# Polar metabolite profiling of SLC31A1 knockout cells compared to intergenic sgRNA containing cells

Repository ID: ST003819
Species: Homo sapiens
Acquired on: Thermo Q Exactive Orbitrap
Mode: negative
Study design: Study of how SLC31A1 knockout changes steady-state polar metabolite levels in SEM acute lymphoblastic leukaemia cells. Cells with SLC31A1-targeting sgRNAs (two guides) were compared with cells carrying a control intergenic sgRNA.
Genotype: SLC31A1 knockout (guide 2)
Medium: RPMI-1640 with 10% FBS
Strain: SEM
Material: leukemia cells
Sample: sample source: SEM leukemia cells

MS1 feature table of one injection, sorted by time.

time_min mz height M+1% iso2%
2.47 189.019 1.7e5 - -
2.47 136.060 1.4e5 - -
2.47 245.971 9.7e4 - -
2.49 274.003 4.4e5 - -
2.49 116.907 4.3e5 - -
2.49 118.904 2.7e5 - -
2.49 165.988 2.0e5 - -
2.49 396.947 1.9e5 - -
2.49 137.982 1.3e5 - -
2.49 120.901 1.3e5 - -
2.51 178.984 1.3e6 - -
2.51 312.996 2.3e5 - -
2.51 447.012 2.1e5 - -
2.53 146.007 1.4e5 - -
2.55 149.000 1.0e6 - -
2.55 222.993 4.6e5 - -
2.55 171.012 2.2e5 - -
2.55 169.999 1.8e5 - -
2.55 149.036 1.5e5 - -
2.55 794.559 9.8e4 - -
2.57 150.998 3.3e5 - -
2.57 148.982 1.5e5 - -
2.57 121.998 1.4e5 - -
2.57 179.016 1.3e5 - -
2.57 167.046 1.3e5 - -
2.59 148.988 9.3e5 - -
2.59 91.022 6.0e5 - -
2.59 165.988 2.4e5 - -
2.59 120.995 1.9e5 - -
2.61 178.984 1.3e6 - -
2.61 178.925 4.1e5 - -
2.61 389.986 1.3e5 - -
2.61 121.012 1.2e5 - -
2.63 171.998 4.4e5 - -
2.63 148.985 3.3e5 - -
2.63 85.029 1.2e5 - -
2.65 239.020 3.9e5 - -
2.65 398.970 3.0e5 - -
2.65 549.968 2.8e5 - -
2.65 139.007 2.6e5 - -
2.65 105.022 2.0e5 - -
2.65 108.995 1.3e5 - -
2.67 222.993 4.6e5 - -
2.67 299.041 1.7e5 - -
2.67 715.930 1.3e5 - -
2.67 119.025 1.2e5 - -
2.67 120.964 1.0e5 - -
2.67 121.034 9.8e4 - -
2.68 549.950 4.1e5 - -
2.68 83.014 2.8e5 - -
2.68 323.909 2.0e5 - -
2.68 450.961 1.3e5 - -
2.70 435.033 2.6e5 - -
2.70 221.946 1.9e5 - -
2.70 180.984 1.6e5 - -
2.70 166.993 1.5e5 - -
2.70 121.998 1.5e5 - -
2.72 448.979 6.1e5 - -
2.72 154.998 4.4e5 - -
2.72 193.017 3.2e5 - -
2.72 164.996 2.5e5 - -
2.72 222.891 2.3e5 - -
2.72 98.025 1.2e5 - -
2.74 179.054 7.0e5 - -
2.74 128.009 5.4e5 - -
2.74 192.067 1.8e5 - -
2.74 227.201 1.7e5 - -
2.74 143.071 1.6e5 - -
2.74 242.039 1.4e5 - -
2.76 165.997 8.8e5 - -
2.76 178.930 6.4e5 - -
2.76 524.948 3.1e5 - -
2.76 223.072 2.5e5 - -
2.76 94.006 2.2e5 - -
2.76 84.009 1.8e5 - -
2.76 294.179 1.5e5 - -
2.76 81.988 1.1e5 - -
2.78 179.000 1.5e6 - -
2.78 149.994 9.1e5 - -
2.78 171.005 8.6e5 - -
2.78 426.937 6.3e5 - -
2.78 447.003 6.0e5 - -
2.78 149.991 4.9e5 - -
2.78 222.993 4.4e5 - -
2.78 101.061 3.7e5 - -
2.78 150.998 3.4e5 - -
2.78 123.009 3.1e5 - -
2.78 179.008 2.8e5 - -
2.78 115.040 2.7e5 - -
2.78 170.991 2.6e5 - -
2.78 179.011 1.8e5 - -
2.78 128.035 1.8e5 - -
2.80 178.998 1.2e6 - -
2.80 241.035 1.2e6 - -
2.80 148.999 8.9e5 - -
2.80 305.030 5.0e5 - -
2.80 446.997 4.9e5 - -
2.80 193.080 1.7e5 - -
2.80 225.040 1.6e5 - -
2.80 126.905 1.5e5 - -
2.80 150.993 1.5e5 - -
2.80 94.982 1.3e5 - -
2.80 440.954 1.3e5 - -
2.80 217.035 1.2e5 - -
2.82 179.992 1.2e6 - -
2.82 180.996 8.3e5 - -
2.82 162.993 6.4e5 - -
2.82 149.024 6.4e5 - -
2.82 500.920 3.5e5 - -
2.82 139.994 2.5e5 - -
2.82 136.990 1.9e5 - -
2.82 163.982 1.7e5 - -
2.82 101.024 9.8e4 - -
2.84 178.985 1.5e6 - -
2.84 122.995 9.3e5 - -
2.84 714.928 5.1e5 - -
2.84 148.944 3.5e5 - -
2.84 470.948 2.9e5 - -
2.84 325.057 2.2e5 - -
2.84 447.222 2.1e5 - -
2.84 138.002 1.7e5 - -
2.84 220.147 1.6e5 - -
2.84 96.976 1.2e5 - -
2.86 179.989 1.2e6 - -
2.86 211.025 8.3e5 - -
2.86 149.002 3.6e5 - -
2.86 163.985 3.5e5 - -
2.86 194.007 3.1e5 - -
2.86 148.040 2.7e5 - -
2.86 396.960 2.1e5 - -
2.86 81.976 1.7e5 - -
2.86 148.976 1.7e5 - -
2.86 137.982 1.2e5 - -
2.88 322.907 1.2e6 - -
2.88 118.030 6.5e5 - -
2.88 223.980 6.0e5 - -
2.88 90.022 1.7e5 - -
2.90 124.003 4.6e5 - -
2.90 435.014 3.2e5 - -
2.90 348.978 2.6e5 - -
2.90 446.721 2.6e5 60 -
2.90 209.009 2.5e5 - -
2.90 105.022 2.4e5 - -
2.90 259.046 1.8e5 - -
2.90 429.022 1.8e5 - -
2.90 186.031 1.7e5 - -
2.90 111.745 1.7e5 - -
2.92 178.928 8.7e5 - -
2.92 133.994 7.6e5 - -
2.92 165.988 2.9e5 - -
2.92 235.170 1.8e5 - -
2.92 730.901 1.6e5 - -
2.94 121.041 2.6e5 - -
2.94 192.936 1.9e5 - -
2.94 450.962 1.5e5 - -
2.96 449.969 1.3e6 - -
2.96 742.955 4.8e5 - -
2.96 150.998 3.4e5 - -
2.96 274.003 3.2e5 - -
2.96 346.981 2.7e5 - -
2.96 195.012 2.4e5 - -
2.96 150.987 1.7e5 - -
2.96 99.009 1.5e5 - -
2.96 149.013 1.4e5 - -
2.98 165.019 5.5e5 - -
2.98 190.054 4.5e5 - -
2.98 715.929 2.1e5 - -
2.98 178.051 1.8e5 - -
2.98 164.933 1.2e5 - -
3.00 407.001 1.1e6 - -
3.00 195.030 4.6e5 - -
3.00 174.997 3.5e5 - -
3.00 197.009 3.1e5 - -
3.00 116.928 1.9e5 - -
3.00 165.041 1.8e5 - -
3.00 192.012 1.4e5 - -
3.00 143.071 1.4e5 - -
3.01 179.054 6.9e5 - -
3.01 434.070 3.7e5 - -
3.01 194.906 2.0e5 - -
3.01 311.914 2.0e5 - -
3.01 415.006 1.8e5 - -
3.01 313.056 1.4e5 - -
3.03 149.042 5.1e5 - -
3.03 743.959 1.7e5 - -
3.03 123.056 1.6e5 - -
3.03 170.051 1.2e5 - -
3.03 94.982 1.2e5 - -
3.05 469.956 6.2e5 - -
3.05 397.947 2.9e5 - -
3.05 430.923 1.6e5 - -
3.07 484.926 4.2e5 - -
3.07 138.990 3.6e5 - -
3.07 179.008 2.3e5 - -
3.07 440.954 1.6e5 - -
3.09 222.993 4.5e5 - -
3.09 179.005 3.3e5 - -
3.09 171.996 2.3e5 - -
3.09 149.004 2.2e5 - -
3.09 137.982 1.1e5 - -
